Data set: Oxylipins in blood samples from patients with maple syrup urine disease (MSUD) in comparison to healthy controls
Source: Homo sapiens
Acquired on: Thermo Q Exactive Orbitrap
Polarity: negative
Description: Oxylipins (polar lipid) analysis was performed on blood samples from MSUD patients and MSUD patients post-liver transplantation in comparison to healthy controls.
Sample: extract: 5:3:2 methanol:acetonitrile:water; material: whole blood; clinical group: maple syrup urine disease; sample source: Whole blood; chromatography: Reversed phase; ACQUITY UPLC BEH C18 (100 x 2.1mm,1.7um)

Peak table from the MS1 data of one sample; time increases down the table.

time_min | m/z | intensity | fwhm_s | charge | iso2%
0.76 | 245.043 | 1.4e5 | 5 | - | -
0.76 | 177.077 | 1.3e5 | 3 | - | -
0.76 | 209.030 | 1.3e5 | 4 | - | -
0.76 | 202.038 | 1.2e5 | 4 | - | -
0.76 | 288.949 | 1.2e5 | 5 | - | -
0.76 | 142.061 | 1.1e5 | 4 | - | -
0.76 | 145.016 | 1.1e5 | 4 | - | -
0.77 | 272.089 | 5.3e5 | 7 | - | -
0.77 | 417.928 | 4.6e5 | 5 | - | -
0.77 | 148.051 | 3.9e5 | 5 | - | -
0.77 | 326.065 | 3.8e5 | 5 | - | -
0.77 | 442.009 | 3.7e5 | 4 | - | -
0.77 | 300.005 | 3.4e5 | 6 | - | -
0.77 | 362.051 | 3.3e5 | 6 | - | -
0.77 | 305.069 | 3.3e5 | 6 | - | -
0.77 | 515.068 | 3.2e5 | 5 | - | -
0.77 | 121.039 | 3.1e5 | 6 | - | -
0.77 | 302.945 | 3.0e5 | 9 | - | -
0.77 | 162.841 | 3.0e5 | 6 | - | -
0.77 | 348.998 | 2.9e5 | 4 | - | -
0.77 | 330.043 | 2.5e5 | 4 | - | -
0.77 | 337.019 | 2.5e5 | 5 | - | -
0.77 | 164.839 | 2.4e5 | 6 | - | -
0.77 | 139.050 | 2.3e5 | 6 | - | -
0.77 | 306.835 | 2.3e5 | 5 | - | -
0.77 | 110.035 | 2.2e5 | 5 | - | -
0.77 | 264.998 | 2.2e5 | 5 | - | -
0.77 | 300.049 | 2.1e5 | 5 | - | -
0.77 | 162.066 | 2.0e5 | 4 | - | -
0.77 | 123.055 | 1.9e5 | 5 | - | -
0.77 | 323.029 | 1.9e5 | 5 | - | -
0.77 | 138.066 | 1.8e5 | 6 | - | -
0.77 | 165.024 | 1.6e5 | 4 | - | -
0.77 | 493.857 | 1.6e5 | 4 | - | -
0.77 | 175.027 | 1.5e5 | 5 | - | -
0.77 | 164.082 | 1.5e5 | 4 | - | -
0.77 | 153.066 | 1.4e5 | 5 | - | -
0.77 | 210.028 | 1.4e5 | 4 | - | -
0.77 | 331.037 | 1.2e5 | 3 | - | -
0.77 | 135.055 | 1.1e5 | 5 | - | -
0.77 | 482.974 | 5.2e5 | 5 | - | -
0.77 | 315.042 | 4.6e5 | 5 | - | -
0.77 | 144.868 | 4.2e5 | 5 | - | -
0.77 | 215.067 | 4.0e5 | 6 | - | -
0.77 | 175.035 | 4.0e5 | 9 | - | -
0.77 | 453.904 | 3.6e5 | 5 | - | -
0.77 | 308.081 | 3.6e5 | 7 | - | -
0.77 | 211.001 | 3.5e5 | 5 | - | -
0.77 | 233.078 | 3.5e5 | 6 | - | -
0.77 | 304.923 | 3.3e5 | 4 | - | -
0.77 | 241.012 | 3.0e5 | 6 | - | -
0.77 | 379.972 | 2.7e5 | 4 | - | -
0.77 | 455.901 | 2.6e5 | 3 | - | -
0.77 | 216.928 | 2.6e5 | 6 | - | -
0.77 | 450.877 | 2.6e5 | 4 | - | -
0.77 | 427.014 | 2.5e5 | 3 | - | -
0.77 | 266.967 | 2.4e5 | 4 | - | -
0.77 | 304.079 | 2.4e5 | 6 | - | -
0.77 | 115.919 | 2.4e5 | 6 | - | -
0.77 | 464.973 | 2.0e5 | 3 | - | -
0.77 | 306.095 | 1.8e5 | 3 | - | -
0.77 | 553.861 | 1.7e5 | 2 | - | -
0.77 | 401.953 | 1.7e5 | 6 | - | -
0.77 | 166.835 | 1.6e5 | 2 | - | -
0.77 | 151.050 | 1.5e5 | 6 | - | -
0.77 | 588.075 | 1.4e5 | 5 | - | -
0.77 | 380.768 | 1.3e5 | 3 | - | -
0.77 | 512.878 | 1.3e5 | 4 | - | -
0.77 | 369.983 | 1.2e5 | 3 | - | -
0.77 | 366.791 | 1.1e5 | 1 | - | -
0.78 | 404.054 | 4.6e5 | 5 | - | -
0.78 | 385.957 | 2.9e5 | 6 | - | -
0.78 | 654.124 | 2.7e5 | 5 | - | -
0.78 | 692.042 | 2.6e5 | 5 | - | -
0.78 | 476.075 | 2.4e5 | 5 | - | -
0.78 | 461.082 | 2.2e5 | 4 | - | -
0.78 | 742.068 | 2.2e5 | 5 | - | -
0.78 | 207.014 | 2.1e5 | 4 | - | -
0.78 | 517.037 | 2.0e5 | 3 | - | -
0.78 | 639.130 | 1.9e5 | 3 | - | -
0.78 | 434.903 | 1.8e5 | 5 | - | -
0.78 | 199.001 | 1.7e5 | 4 | - | -
0.78 | 364.794 | 1.5e5 | 4 | - | -
0.78 | 326.989 | 1.3e5 | 4 | - | -
0.78 | 452.875 | 1.3e5 | 4 | - | -
0.78 | 474.105 | 1.2e5 | 3 | - | -
0.78 | 729.998 | 1.2e5 | 3 | - | -
0.78 | 747.077 | 1.1e5 | 5 | - | -
0.78 | 173.986 | 9.4e4 | 4 | - | -
0.78 | 505.988 | 5.0e5 | 5 | - | -
0.78 | 356.992 | 4.2e5 | 6 | - | -
0.78 | 193.815 | 3.5e5 | 5 | - | -
0.78 | 474.923 | 3.1e5 | 4 | - | -
0.78 | 479.929 | 3.0e5 | 5 | - | -
0.78 | 695.087 | 2.4e5 | 6 | - | -
0.78 | 170.892 | 2.3e5 | 6 | - | -
0.78 | 466.999 | 2.3e5 | 5 | - | -
0.78 | 444.033 | 2.3e5 | 5 | - | -
0.78 | 370.008 | 2.1e5 | 5 | - | -
0.78 | 273.073 | 2.0e5 | 4 | - | -
0.78 | 155.865 | 1.7e5 | 4 | - | -
0.78 | 411.043 | 1.6e5 | 3 | - | -
0.78 | 594.878 | 1.6e5 | 5 | - | -
0.78 | 368.009 | 1.5e5 | 5 | - | -
0.78 | 367.010 | 1.5e5 | 5 | - | -
0.78 | 556.905 | 1.5e5 | 4 | - | -
0.78 | 499.955 | 1.5e5 | 3 | - | -
0.78 | 300.040 | 1.4e5 | 5 | - | -
0.78 | 497.045 | 1.3e5 | 4 | - | -
0.78 | 580.950 | 1.2e5 | 3 | - | -
0.78 | 402.994 | 1.2e5 | 4 | - | -
0.78 | 612.999 | 1.1e5 | 4 | - | -
0.78 | 463.954 | 1.1e5 | 5 | - | -
0.78 | 558.901 | 1.1e5 | 5 | - | -
0.78 | 436.967 | 1.1e5 | 3 | - | -
0.78 | 646.073 | 1.1e5 | 3 | - | -
0.79 | 176.935 | 6.1e5 | 5 | - | -
0.79 | 389.061 | 3.7e5 | 4 | - | -
0.79 | 400.885 | 2.7e5 | 4 | - | -
0.79 | 604.070 | 2.7e5 | 5 | - | -
0.79 | 709.122 | 1.8e5 | 6 | - | -
0.79 | 355.996 | 1.8e5 | 5 | - | -
0.79 | 162.892 | 1.6e5 | 6 | - | -
0.79 | 360.867 | 9.7e4 | 3 | - | -
0.79 | 304.906 | 8.3e4 | 3 | - | -
0.79 | 539.949 | 8.1e4 | 3 | - | -
0.80 | 163.027 | 4.1e5 | 5 | - | -
0.80 | 152.011 | 2.1e5 | 5 | - | -
0.80 | 232.893 | 1.9e5 | 5 | - | -
0.80 | 159.893 | 1.2e5 | 4 | - | -
0.80 | 154.008 | 1.0e5 | 2 | - | -
0.80 | 111.007 | 9.4e4 | 2 | - | -
0.80 | 172.889 | 9.3e4 | 2 | - | -
0.80 | 286.934 | 4.7e5 | 5 | - | -
0.80 | 404.042 | 2.1e5 | 4 | - | -
0.80 | 380.016 | 1.9e5 | 4 | - | -
0.80 | 163.839 | 1.8e5 | 6 | - | -
0.80 | 246.941 | 1.7e5 | 4 | - | -
0.80 | 158.924 | 1.6e5 | 5 | - | -
0.80 | 389.050 | 1.6e5 | 4 | - | -
0.80 | 687.034 | 1.4e5 | 4 | - | -
0.80 | 362.929 | 1.2e5 | 3 | - | -
0.80 | 160.892 | 1.1e5 | 4 | - | -
0.80 | 371.002 | 9.5e4 | 3 | - | -
0.80 | 721.948 | 8.0e4 | 2 | - | -
0.80 | 193.038 | 7.8e4 | 3 | - | -
0.80 | 384.911 | 7.5e4 | 3 | - | -
0.80 | 158.892 | 7.2e4 | 3 | - | -
0.80 | 302.533 | 6.6e4 | 2 | - | -
0.81 | 165.836 | 1.6e5 | 7 | - | -
0.81 | 194.936 | 1.4e5 | 4 | - | -
0.81 | 156.894 | 1.3e5 | 5 | - | -
0.81 | 458.949 | 1.1e5 | 3 | - | -
0.81 | 344.012 | 9.6e4 | 1 | - | -
0.81 | 683.991 | 9.3e4 | 3 | - | -
0.81 | 179.022 | 8.8e4 | 2 | - | -
0.81 | 196.894 | 6.9e4 | 3 | - | -
0.81 | 232.883 | 6.6e4 | 3 | - | -
0.81 | 351.997 | 2.9e5 | 5 | - | -
0.81 | 579.027 | 6.8e4 | 2 | - | -
0.82 | 335.874 | 9.3e4 | 4 | - | -
0.82 | 216.919 | 9.1e4 | 4 | - | -
0.83 | 445.005 | 7.4e4 | 1 | - | -
0.86 | 120.019 | 3.1e5 | 4 | - | -
0.86 | 118.003 | 1.5e5 | 3 | - | -
0.87 | 196.061 | 4.4e5 | 1 | - | -
0.87 | 162.076 | 4.3e5 | 2 | - | -
0.87 | 158.045 | 2.1e5 | 1 | - | -
0.87 | 227.103 | 5.9e5 | 2 | - | -
0.87 | 485.135 | 5.6e5 | 2 | - | -
0.87 | 672.285 | 5.4e5 | 2 | 2 | -
0.87 | 212.056 | 5.4e5 | 2 | - | -
0.87 | 143.045 | 5.1e5 | 60 | - | -
0.87 | 628.769 | 5.0e5 | 2 | 2 | -
0.87 | 376.119 | 5.0e5 | 2 | - | -
0.87 | 432.145 | 5.0e5 | 2 | - | -
0.87 | 474.155 | 5.0e5 | 2 | - | -
0.87 | 221.093 | 5.0e5 | 2 | - | -
0.87 | 125.023 | 4.8e5 | 2 | - | -
0.87 | 227.140 | 4.8e5 | 2 | - | -
0.87 | 214.071 | 4.3e5 | 1 | - | -
0.87 | 514.713 | 4.3e5 | 2 | 2 | -
0.87 | 709.121 | 4.3e5 | 3 | 1 | -
0.87 | 211.083 | 4.1e5 | 2 | - | -
0.87 | 450.155 | 4.0e5 | 2 | - | -
0.87 | 473.135 | 4.0e5 | 2 | - | -
0.87 | 404.043 | 4.0e5 | 2 | - | -
0.87 | 171.007 | 3.9e5 | 2 | - | -
0.87 | 427.129 | 3.9e5 | 2 | - | -
0.87 | 476.171 | 3.8e5 | 2 | - | -
0.87 | 302.136 | 3.8e5 | 2 | - | -
0.87 | 231.098 | 3.7e5 | 2 | - | -
0.87 | 235.072 | 3.7e5 | 2 | - | -
0.87 | 548.192 | 3.7e5 | 2 | - | -
0.87 | 304.079 | 3.7e5 | 2 | - | -
0.87 | 218.103 | 3.4e5 | 2 | - | -
0.87 | 348.087 | 3.4e5 | 2 | - | -
0.87 | 155.045 | 3.4e5 | 10 | - | -
0.87 | 652.171 | 3.4e5 | 2 | - | -
0.87 | 356.112 | 3.3e5 | 2 | - | -
0.87 | 144.065 | 3.3e5 | 4 | - | -
0.87 | 173.092 | 3.2e5 | 2 | - | -
0.87 | 392.113 | 3.2e5 | 2 | - | -
0.87 | 210.088 | 3.2e5 | 7 | - | -
0.87 | 148.043 | 3.1e5 | 2 | - | -
0.87 | 360.087 | 3.1e5 | 2 | - | -
0.87 | 365.136 | 3.0e5 | 2 | - | -
0.87 | 110.023 | 3.0e5 | 7 | - | -
0.87 | 181.036 | 3.0e5 | 2 | - | -
0.87 | 197.056 | 3.0e5 | 2 | - | -
0.87 | 372.087 | 2.9e5 | 2 | - | -
0.87 | 116.034 | 2.9e5 | 2 | - | -
0.87 | 289.068 | 2.8e5 | 2 | - | -
0.87 | 151.025 | 2.8e5 | 2 | - | -
0.87 | 365.051 | 2.8e5 | 2 | - | -
0.87 | 200.056 | 2.8e5 | 1 | - | -
0.87 | 566.124 | 2.8e5 | 2 | - | -
0.87 | 436.140 | 2.8e5 | 1 | - | -
0.87 | 199.072 | 2.7e5 | 3 | - | -
0.87 | 404.055 | 2.6e5 | 2 | - | -
0.87 | 215.067 | 2.6e5 | 7 | - | -
0.87 | 243.062 | 2.6e5 | 2 | - | -
0.87 | 197.068 | 2.6e5 | 2 | - | -
0.87 | 470.226 | 2.6e5 | 1 | - | -
0.87 | 478.150 | 2.6e5 | 2 | - | -
0.87 | 188.001 | 2.6e5 | 2 | - | -
0.87 | 263.071 | 2.5e5 | 1 | - | -
0.87 | 422.088 | 2.5e5 | 2 | - | -
0.87 | 358.127 | 2.5e5 | 2 | - | -
0.87 | 392.150 | 2.4e5 | 2 | - | -
0.87 | 254.078 | 2.4e5 | 2 | - | -
0.87 | 755.784 | 2.4e5 | 2 | - | -
0.87 | 298.070 | 2.4e5 | 2 | - | -
0.87 | 654.124 | 2.3e5 | 3 | - | -
0.87 | 501.130 | 2.3e5 | 1 | - | -
0.87 | 258.146 | 2.3e5 | 2 | - | -
0.87 | 446.124 | 2.3e5 | 2 | - | -
0.87 | 434.124 | 2.2e5 | 1 | - | -
0.87 | 226.083 | 2.2e5 | 2 | - | -
0.87 | 232.082 | 2.2e5 | 2 | - | -
0.87 | 240.051 | 2.2e5 | 2 | - | -
0.87 | 157.061 | 2.1e5 | 62 | - | -
0.87 | 462.156 | 2.1e5 | 3 | - | -
0.87 | 183.040 | 2.1e5 | 1 | - | -
0.87 | 414.098 | 2.1e5 | 1 | - | -
0.87 | 226.012 | 2.1e5 | 2 | - | -
0.87 | 384.107 | 2.1e5 | 1 | - | -
0.87 | 204.981 | 2.0e5 | 2 | - | -
0.87 | 174.040 | 2.0e5 | 2 | - | -
0.87 | 541.101 | 2.0e5 | 1 | - | -
0.87 | 188.055 | 2.0e5 | 1 | - | -
0.87 | 157.076 | 2.0e5 | 1 | - | -
0.87 | 217.082 | 1.9e5 | 2 | - | -
0.87 | 380.113 | 1.9e5 | 2 | - | -
0.87 | 488.236 | 1.8e5 | 1 | - | -
0.87 | 357.106 | 1.8e5 | 2 | - | -
0.87 | 476.077 | 1.8e5 | 2 | - | -
0.87 | 228.099 | 1.7e5 | 2 | - | -
0.87 | 506.182 | 1.7e5 | 2 | - | -
0.87 | 610.113 | 1.7e5 | 2 | - | -
0.87 | 215.140 | 1.7e5 | 1 | - | -
0.87 | 172.062 | 1.7e5 | 7 | - | -
0.87 | 606.243 | 1.7e5 | 1 | - | -
0.87 | 225.062 | 1.6e5 | 8 | - | -
0.87 | 174.077 | 1.6e5 | 21 | - | -
0.87 | 111.007 | 1.6e5 | 3 | - | -
0.87 | 459.119 | 1.5e5 | 2 | - | -
0.87 | 167.045 | 1.5e5 | 7 | - | -
0.88 | 191.001 | 5.6e5 | 2 | - | -
0.88 | 195.051 | 5.3e5 | 3 | - | -
0.88 | 184.061 | 5.1e5 | 3 | - | -
0.88 | 147.044 | 5.0e5 | 1 | - | -
0.88 | 305.069 | 4.9e5 | 4 | - | -
0.88 | 153.066 | 4.6e5 | 61 | - | -
0.88 | 197.031 | 4.6e5 | 2 | - | -
0.88 | 150.055 | 4.5e5 | 2 | - | -
0.88 | 316.151 | 4.3e5 | 2 | - | -
0.88 | 270.121 | 3.9e5 | 2 | - | -
0.88 | 131.034 | 3.9e5 | 2 | - | -
0.88 | 217.012 | 3.9e5 | 2 | - | -
0.88 | 187.001 | 3.7e5 | 3 | - | -
0.88 | 161.045 | 3.7e5 | 2 | - | -
0.88 | 169.061 | 3.7e5 | 4 | - | -
0.88 | 243.044 | 3.4e5 | 2 | - | -
0.88 | 242.067 | 3.2e5 | 2 | - | -
0.88 | 122.060 | 2.8e5 | 2 | - | -
0.88 | 173.045 | 2.3e5 | 3 | - | -
0.88 | 168.066 | 2.2e5 | 2 | - | -
0.88 | 239.059 | 2.1e5 | 2 | - | -
0.88 | 277.015 | 2.0e5 | 2 | - | -
0.88 | 241.012 | 2.0e5 | 11 | - | -
0.88 | 101.023 | 1.9e5 | 5 | - | -
0.88 | 529.125 | 1.8e5 | 2 | - | -
0.88 | 432.108 | 1.8e5 | 1 | - | -
0.88 | 564.187 | 1.7e5 | 2 | - | -
0.88 | 143.034 | 1.7e5 | 4 | - | -
0.88 | 386.104 | 1.7e5 | 1 | - | -
0.88 | 177.039 | 1.6e5 | 3 | - | -
0.88 | 185.993 | 1.5e5 | 3 | - | -
0.88 | 158.081 | 1.2e5 | 2 | - | -
0.88 | 253.999 | 1.2e5 | 2 | - | -
0.88 | 157.097 | 1.0e5 | 3 | - | -
0.88 | 124.006 | 5.6e5 | 6 | - | -
0.88 | 154.061 | 5.6e5 | 12 | - | -
0.88 | 145.061 | 5.2e5 | 7 | - | -
0.88 | 217.029 | 5.0e5 | 3 | - | -
0.88 | 124.039 | 3.5e5 | 60 | - | -
0.88 | 300.005 | 3.3e5 | 7 | - | -
0.88 | 177.022 | 3.3e5 | 2 | - | -
0.88 | 233.078 | 2.3e5 | 13 | - | -
0.88 | 233.104 | 2.3e5 | 20 | - | -
0.88 | 263.009 | 2.1e5 | 3 | - | -
0.88 | 689.996 | 2.1e5 | 3 | - | -
0.88 | 448.958 | 1.9e5 | 2 | - | -
0.88 | 269.088 | 1.8e5 | 3 | - | -
0.88 | 287.052 | 1.6e5 | 6 | - | -
0.88 | 315.042 | 1.6e5 | 7 | - | -
0.88 | 142.061 | 1.3e5 | 62 | - | -
0.88 | 140.034 | 1.3e5 | 2 | - | -
0.88 | 158.924 | 1.1e5 | 33 | - | -
0.88 | 208.072 | 1.0e5 | 9 | - | -
0.89 | 606.075 | 6.0e5 | 12 | 1 | -
0.89 | 146.982 | 5.5e5 | 5 | - | -
0.89 | 349.045 | 4.4e5 | 8 | - | -
0.89 | 132.945 | 4.3e5 | 7 | - | -
0.89 | 166.050 | 4.2e5 | 4 | - | -
0.89 | 162.956 | 3.3e5 | 3 | - | -
0.89 | 362.173 | 3.1e5 | 4 | - | -
0.89 | 329.040 | 3.0e5 | 7 | - | -
0.89 | 112.039 | 2.8e5 | 64 | - | -
0.89 | 556.245 | 2.7e5 | 2 | - | -
0.89 | 198.040 | 2.6e5 | 2 | - | -
0.89 | 208.983 | 2.2e5 | 8 | - | -
0.89 | 193.072 | 2.2e5 | 8 | - | -
0.89 | 148.979 | 2.1e5 | 4 | - | -
0.89 | 172.027 | 1.8e5 | 6 | - | -
0.89 | 747.076 | 1.8e5 | 2 | - | -
0.89 | 671.084 | 1.8e5 | 4 | - | -
0.89 | 231.089 | 1.2e5 | 5 | - | -
0.89 | 108.901 | 4.0e5 | 6 | - | -
0.90 | 261.038 | 2.7e5 | 8 | - | -
0.90 | 218.997 | 2.6e5 | 3 | - | -
0.90 | 136.890 | 5.3e5 | 5 | - | -
0.90 | 354.077 | 3.8e5 | 3 | - | -
0.90 | 110.898 | 3.1e5 | 6 | - | -
0.90 | 420.973 | 2.9e5 | 5 | - | -
0.91 | 376.945 | 5.9e5 | 8 | - | -
0.91 | 352.997 | 5.6e5 | 10 | - | -
0.91 | 347.004 | 5.3e5 | 10 | - | -
0.91 | 154.927 | 4.9e5 | 9 | - | -
0.91 | 404.999 | 3.6e5 | 8 | - | -
0.91 | 176.935 | 3.3e5 | 16 | - | -
0.91 | 170.901 | 3.2e5 | 7 | - | -
0.91 | 370.008 | 3.1e5 | 18 | - | -
0.91 | 354.994 | 3.1e5 | 11 | - | -
0.91 | 194.946 | 2.7e5 | 10 | - | -
0.91 | 504.166 | 2.5e5 | 3 | - | -
0.91 | 168.029 | 2.3e5 | 2 | - | -
0.91 | 143.070 | 2.3e5 | 5 | - | -
0.91 | 356.992 | 2.1e5 | 9 | - | -
0.91 | 216.928 | 2.1e5 | 8 | - | -
0.91 | 368.009 | 2.1e5 | 16 | - | -
0.91 | 219.088 | 2.0e5 | 7 | - | -
0.91 | 170.892 | 1.6e5 | 5 | - | -
0.91 | 227.053 | 1.6e5 | 2 | - | -
0.91 | 368.112 | 1.6e5 | 4 | - | -
0.91 | 695.087 | 1.4e5 | 8 | - | -
0.91 | 718.306 | 1.3e5 | 2 | - | -
0.91 | 131.045 | 1.2e5 | 8 | - | -
0.91 | 243.028 | 1.1e5 | 1 | - | -
0.91 | 118.050 | 1.1e5 | 8 | - | -
0.91 | 149.054 | 9.9e4 | 5 | - | -
0.91 | 138.018 | 9.8e4 | 4 | - | -
0.91 | 163.050 | 9.2e4 | 8 | - | -
0.91 | 198.924 | 8.4e4 | 2 | - | -
0.91 | 346.993 | 4.5e5 | 19 | - | -
0.91 | 163.839 | 3.8e5 | 6 | - | -
0.91 | 172.998 | 2.7e5 | 2 | - | -
0.91 | 367.010 | 2.4e5 | 12 | - | -
0.91 | 243.171 | 2.1e5 | 2 | - | -
0.91 | 232.902 | 1.6e5 | 5 | - | -
0.91 | 347.058 | 1.5e5 | 10 | - | -
0.91 | 417.928 | 1.5e5 | 7 | - | -
0.91 | 188.972 | 1.3e5 | 1 | - | -
0.91 | 172.898 | 1.3e5 | 4 | - | -
0.91 | 379.972 | 1.1e5 | 4 | - | -
0.91 | 479.929 | 9.9e4 | 3 | - | -
0.91 | 203.058 | 9.1e4 | 3 | - | -
0.92 | 195.810 | 4.9e5 | 5 | - | -
0.92 | 165.836 | 4.1e5 | 6 | - | -
0.92 | 135.044 | 3.6e5 | 3 | - | -
0.92 | 199.804 | 3.1e5 | 6 | - | -
0.92 | 513.130 | 2.5e5 | 3 | - | -
0.92 | 446.160 | 2.0e5 | 3 | - | -
0.92 | 156.924 | 1.9e5 | 8 | - | -
0.92 | 135.894 | 1.9e5 | 4 | - | -
0.92 | 162.841 | 1.6e5 | 5 | - | -
0.92 | 194.936 | 1.5e5 | 9 | - | -
0.92 | 164.839 | 1.5e5 | 4 | - | -
0.92 | 254.983 | 1.3e5 | 2 | - | -
